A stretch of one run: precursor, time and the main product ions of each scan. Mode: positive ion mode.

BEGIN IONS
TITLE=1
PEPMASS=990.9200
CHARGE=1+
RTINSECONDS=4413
691.7175 100
690.7169 76
974.0065 62
689.7203 59
606.5992 52
578.5696 51
717.7219 47
607.6059 42
688.7071 39
579.5712 36
716.7410 32
605.5926 30
577.5527 20
604.5977 14
663.7590 11
687.7432 10
662.6573 9
715.7351 9
603.5713 5
632.6724 3
660.6869 3
635.6942 3
END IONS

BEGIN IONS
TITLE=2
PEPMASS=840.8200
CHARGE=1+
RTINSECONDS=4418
655.6471 100
781.6946 37
567.6328 36
566.6890 33
236.0418 23
756.6816 19
823.2495 16
782.6885 16
660.7675 15
565.7028 15
184.0668 14
585.4964 12
538.5517 11
656.6990 10
505.2968 10
581.6398 9
823.9798 9
553.5582 9
659.4511 8
805.7689 7
677.8209 7
552.7465 7
END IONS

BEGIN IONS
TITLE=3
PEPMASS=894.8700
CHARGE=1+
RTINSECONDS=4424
593.5873 100
607.6210 69
621.7183 67
565.6534 39
579.6215 18
551.4810 18
635.6906 13
877.8622 13
594.6699 10
620.6586 9
595.6765 5
537.5770 5
613.6782 5
876.7656 4
549.5769 4
649.6603 4
566.5559 3
623.5966 3
810.4835 3
580.5645 3
809.7986 2
567.6451 2
END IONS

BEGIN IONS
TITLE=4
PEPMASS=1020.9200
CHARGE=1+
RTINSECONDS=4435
675.7097 100
1003.8792 72
738.7206 53
663.8229 52
740.6639 15
737.7285 15
624.5103 12
1004.5629 12
1003.2036 11
653.7311 11
651.6840 10
736.8434 10
735.6785 9
674.7919 9
623.6427 8
721.7056 8
713.6732 7
711.8136 7
870.2702 7
935.7664 6
682.5957 5
763.8766 5
END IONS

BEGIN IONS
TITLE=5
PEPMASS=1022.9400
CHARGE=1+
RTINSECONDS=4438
1006.0296 100
675.7285 31
611.6243 8
721.7313 8
313.2875 7
692.8051 7
665.6398 6
677.7493 6
653.6746 5
740.8387 4
722.9907 4
723.7399 4
676.7772 4
735.6136 3
867.6086 3
639.6689 3
926.4856 3
1006.8956 3
626.6429 3
887.0461 3
737.7696 2
664.6061 2
END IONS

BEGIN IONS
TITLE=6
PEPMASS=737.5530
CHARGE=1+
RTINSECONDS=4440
263.2524 100
663.5765 52
184.0295 51
719.7585 41
475.3189 29
591.6574 24
185.0267 23
677.5725 20
720.4379 20
601.6310 18
351.3293 17
277.3486 17
610.3822 14
583.5744 13
249.2112 13
631.3961 13
311.1890 12
365.4409 12
406.7131 12
704.7755 12
199.1393 11
295.2576 11
END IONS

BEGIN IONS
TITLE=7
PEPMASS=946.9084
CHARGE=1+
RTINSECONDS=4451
946.9171 100
929.6166 47
627.6057 37
647.6298 19
661.8350 18
690.7935 18
605.6646 17
810.6626 15
578.5905 15
662.6757 13
645.6553 12
673.7462 12
664.6722 11
303.0802 10
633.5759 9
687.8083 9
663.5466 8
836.6733 8
563.5843 7
930.2914 7
594.6241 7
236.0396 6
END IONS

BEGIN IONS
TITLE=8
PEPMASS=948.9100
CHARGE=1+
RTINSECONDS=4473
931.7610 100
603.5837 35
675.7744 31
579.7953 29
664.7237 28
629.7222 24
649.5408 20
661.6685 20
689.7306 19
836.6068 18
913.9535 18
619.7211 16
663.7313 14
812.6315 14
563.6329 12
577.5161 12
651.6169 11
913.3345 11
665.6917 10
888.5991 10
560.0085 9
695.5055 9
END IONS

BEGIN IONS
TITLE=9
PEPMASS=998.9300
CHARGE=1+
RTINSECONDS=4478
981.9828 100
913.9838 98
981.0349 86
806.6880 19
644.8651 18
647.9503 17
943.2557 16
677.6773 15
696.7106 15
643.5601 15
724.7416 14
629.7040 13
699.7857 13
909.6447 12
674.7744 12
961.0499 12
898.7754 11
549.2631 11
671.5168 10
741.7814 10
863.3517 10
626.6199 10
END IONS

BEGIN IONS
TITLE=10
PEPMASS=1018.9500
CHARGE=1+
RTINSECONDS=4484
719.7186 100
718.7214 80
717.7004 46
605.5936 42
604.5739 34
1002.0405 33
606.5841 25
691.7651 24
716.6940 21
607.5815 21
632.5875 19
633.6060 18
690.7022 16
603.6536 11
689.7615 10
745.7828 7
635.6588 6
634.6284 6
688.7932 5
715.8148 5
933.5975 3
631.5810 3
END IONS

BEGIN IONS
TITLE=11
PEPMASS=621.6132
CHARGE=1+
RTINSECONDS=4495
365.4336 100
169.1791 79
309.3831 61
225.2450 57
197.1767 51
347.4036 45
239.1357 43
603.7075 42
308.7407 40
281.3533 29
323.3333 21
612.9901 19
565.4404 19
267.2886 18
141.1696 18
127.1233 18
325.3671 16
375.3481 16
183.2201 15
605.7227 14
391.4835 12
510.3667 12
END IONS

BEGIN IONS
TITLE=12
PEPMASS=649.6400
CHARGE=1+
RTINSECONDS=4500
631.6441 100
393.4450 55
632.6669 41
375.4236 34
374.3435 33
253.2801 25
391.4449 25
373.3304 22
339.3470 22
197.2197 20
365.3514 19
183.1242 17
325.2708 14
207.1226 13
619.6957 13
593.4571 12
141.1169 12
282.2838 12
562.6014 12
297.3504 11
149.1315 11
169.1722 11
END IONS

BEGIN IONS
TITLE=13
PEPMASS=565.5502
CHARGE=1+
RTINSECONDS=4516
309.2718 100
253.2602 50
297.3040 34
291.3601 23
547.5140 23
239.2324 18
197.1587 18
183.1435 17
141.1107 16
281.3170 16
155.0106 14
548.4777 12
113.1416 11
556.9891 9
341.3195 9
299.3278 7
282.3314 7
505.5573 6
325.3856 6
267.2854 5
263.2877 5
327.3664 5
END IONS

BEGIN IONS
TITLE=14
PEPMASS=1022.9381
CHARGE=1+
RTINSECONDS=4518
677.8297 100
1006.0746 40
626.5559 25
737.7015 25
625.7162 24
740.7188 15
710.7059 15
654.6389 13
739.9496 13
738.6026 12
651.5705 12
742.8049 11
937.8337 10
627.5762 10
741.8348 8
664.6079 7
441.0799 7
1005.2885 7
743.9166 7
655.6014 7
753.3782 7
653.5123 6
END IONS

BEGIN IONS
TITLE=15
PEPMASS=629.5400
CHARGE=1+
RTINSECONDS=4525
341.2935 100
342.2660 44
345.2543 24
343.3151 21
271.1943 10
289.2681 6
612.6021 4
573.5455 4
203.1519 4
267.2783 4
205.2529 3
215.0839 3
163.1308 3
339.3302 3
555.5972 3
288.2368 2
327.3585 2
269.2913 2
189.1756 2
159.0936 2
395.3004 2
611.7404 2
END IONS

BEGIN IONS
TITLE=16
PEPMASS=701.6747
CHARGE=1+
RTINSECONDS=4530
419.4371 100
391.3843 53
373.4460 30
184.0353 29
683.6428 15
684.4965 14
364.3445 10
365.3990 10
289.3029 8
323.3560 7
417.4866 6
261.2777 6
538.6157 6
277.3482 6
275.1882 6
219.2739 6
420.2285 5
645.4849 5
363.2946 5
279.3138 5
205.0683 4
265.1972 4
END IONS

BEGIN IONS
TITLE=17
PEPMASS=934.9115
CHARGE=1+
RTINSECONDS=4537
675.5564 100
661.7236 88
635.6269 86
633.6686 81
674.5944 67
605.6263 58
577.6533 44
283.0753 30
286.9955 30
551.4934 27
917.8910 25
579.6672 23
689.7477 21
549.5770 20
663.8688 16
652.6717 15
634.6208 14
673.5385 13
607.6487 9
606.7588 9
926.0543 8
622.7767 8
END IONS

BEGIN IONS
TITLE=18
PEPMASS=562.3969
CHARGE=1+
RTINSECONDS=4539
544.6053 100
545.4214 64
433.4720 22
326.1616 18
527.3494 14
264.2227 13
211.2504 10
512.6666 10
520.4301 10
418.4716 10
446.3575 9
416.2892 9
427.2589 9
248.1311 9
371.2551 8
255.2574 8
281.2794 8
280.2649 8
400.2317 7
261.2307 7
351.3458 7
373.1432 7
END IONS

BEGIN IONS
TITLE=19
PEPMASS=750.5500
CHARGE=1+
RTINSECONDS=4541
364.2606 100
390.2965 92
387.3593 53
732.6544 35
392.3913 27
361.3787 25
626.5081 11
707.5191 10
359.3441 9
609.6672 9
391.6805 3
386.2615 3
184.0310 3
366.3115 3
510.2472 3
733.4374 3
365.3762 3
690.3885 2
666.7004 2
512.5173 2
END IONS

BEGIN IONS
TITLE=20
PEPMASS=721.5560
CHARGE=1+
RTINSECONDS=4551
595.4120 100
184.0695 97
661.5273 80
606.5049 66
704.5771 64
597.5089 29
185.0452 21
703.5327 14
578.5178 11
670.0891 9
623.8660 9
678.5704 8
679.5681 7
596.5598 7
590.5817 6
495.3467 6
352.2827 6
575.5002 6
365.2488 6
455.1638 5
412.4960 4
680.1895 4
END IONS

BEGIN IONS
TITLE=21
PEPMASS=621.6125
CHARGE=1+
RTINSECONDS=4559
347.3621 100
309.3012 71
239.2934 59
211.1765 53
225.2420 45
603.5078 36
169.1801 32
127.0737 21
577.3859 20
585.7026 18
141.1492 17
113.1448 17
281.3114 16
561.5078 15
565.2175 15
183.0898 13
566.4485 11
153.1509 11
265.2114 10
325.3549 10
151.1247 10
263.3092 10
END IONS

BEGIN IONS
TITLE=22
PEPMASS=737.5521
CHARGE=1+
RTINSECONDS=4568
263.2461 100
663.5634 79
719.6756 70
475.3163 40
678.2265 37
301.3237 35
720.5690 31
613.6208 28
601.5938 27
184.0918 22
583.6190 22
597.5367 21
704.6421 20
519.2516 19
455.2621 18
611.4313 15
681.5252 14
449.3087 14
481.4954 14
520.3096 13
591.5109 13
473.3367 12
END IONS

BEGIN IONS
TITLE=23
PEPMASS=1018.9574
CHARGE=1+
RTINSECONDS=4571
717.7311 100
605.5981 96
719.7462 61
633.6326 22
689.7121 15
745.7560 13
691.7346 13
1002.0051 8
663.6823 5
577.5320 4
661.6639 3
635.7164 3
END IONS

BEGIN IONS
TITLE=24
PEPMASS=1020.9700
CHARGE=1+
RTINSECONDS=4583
719.7134 100
606.6071 72
718.7330 67
720.7347 54
607.6064 53
721.7757 47
691.6805 38
635.7115 25
690.7533 23
663.7552 21
634.6405 21
1004.0521 19
633.7746 19
605.6733 19
747.9286 13
717.7789 12
693.7103 10
689.8109 9
662.7914 9
692.7081 8
1003.3391 6
608.6770 6
END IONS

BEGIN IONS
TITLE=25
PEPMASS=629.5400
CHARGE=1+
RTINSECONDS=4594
341.2957 100
342.2931 44
343.3041 27
345.2792 27
271.2260 8
289.3308 5
327.3546 4
201.1210 4
573.5364 4
163.1455 4
203.1298 3
555.6166 3
270.2122 3
161.0812 3
611.6779 3
612.5092 3
173.1225 3
346.3518 3
264.2773 3
145.1057 2
END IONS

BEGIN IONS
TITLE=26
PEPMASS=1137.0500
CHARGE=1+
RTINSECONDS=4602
863.8609 100
862.8938 52
835.9011 26
834.8842 19
861.9283 15
833.9091 2
865.2247 2
END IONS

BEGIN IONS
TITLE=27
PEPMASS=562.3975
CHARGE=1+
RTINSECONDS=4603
544.5834 100
545.5284 51
282.1936 25
397.2763 25
307.1907 24
460.4763 24
513.4381 23
412.1720 22
517.3243 22
512.4502 21
502.5370 18
463.4192 18
474.9200 17
395.7963 17
280.3229 16
279.3125 14
500.3258 14
476.2722 13
399.4284 13
324.3555 13
492.5988 12
312.2646 12
END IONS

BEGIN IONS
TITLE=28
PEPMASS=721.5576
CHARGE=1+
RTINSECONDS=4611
184.0222 100
595.3146 66
606.4625 42
704.5972 39
661.4991 21
597.5873 12
596.5137 10
184.9765 10
665.4106 6
703.7124 5
580.5483 5
633.6406 4
592.3733 4
605.0624 3
598.3672 3
662.7698 3
299.2761 3
385.3372 2
440.1385 2
457.3293 2
163.0885 2
END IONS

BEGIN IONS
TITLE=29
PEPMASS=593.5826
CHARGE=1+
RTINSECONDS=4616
593.5862 100
585.0297 98
281.2784 33
577.2081 26
576.3504 22
575.4457 21
337.3680 17
327.3110 15
141.0870 14
211.2202 14
310.3567 13
459.3879 12
197.1893 11
297.2858 10
253.2762 10
586.1322 9
183.2285 9
319.3883 8
323.2299 8
557.6135 7
155.1381 6
320.3262 6
END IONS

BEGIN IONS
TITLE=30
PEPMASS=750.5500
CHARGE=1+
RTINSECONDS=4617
364.2354 100
390.2563 67
732.6064 37
392.3320 34
387.3690 30
361.3132 14
609.5970 11
365.2523 9
184.1050 5
707.5974 5
359.3172 4
626.5935 4
591.4573 4
366.3219 3
733.4230 2
266.2676 2
END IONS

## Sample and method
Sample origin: Homo sapiens
Acquired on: LTQ Orbitrap Velos
Preparation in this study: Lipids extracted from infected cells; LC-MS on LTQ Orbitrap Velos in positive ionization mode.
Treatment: mock infection
Strain: 2B4
Material: cells
Dose: MOI 5
Time: 24 h post-infection
Method: lipidomics, positive ionization, LTQ Orbitrap Velos
Project: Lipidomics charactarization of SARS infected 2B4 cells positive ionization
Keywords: proteomics
MassIVE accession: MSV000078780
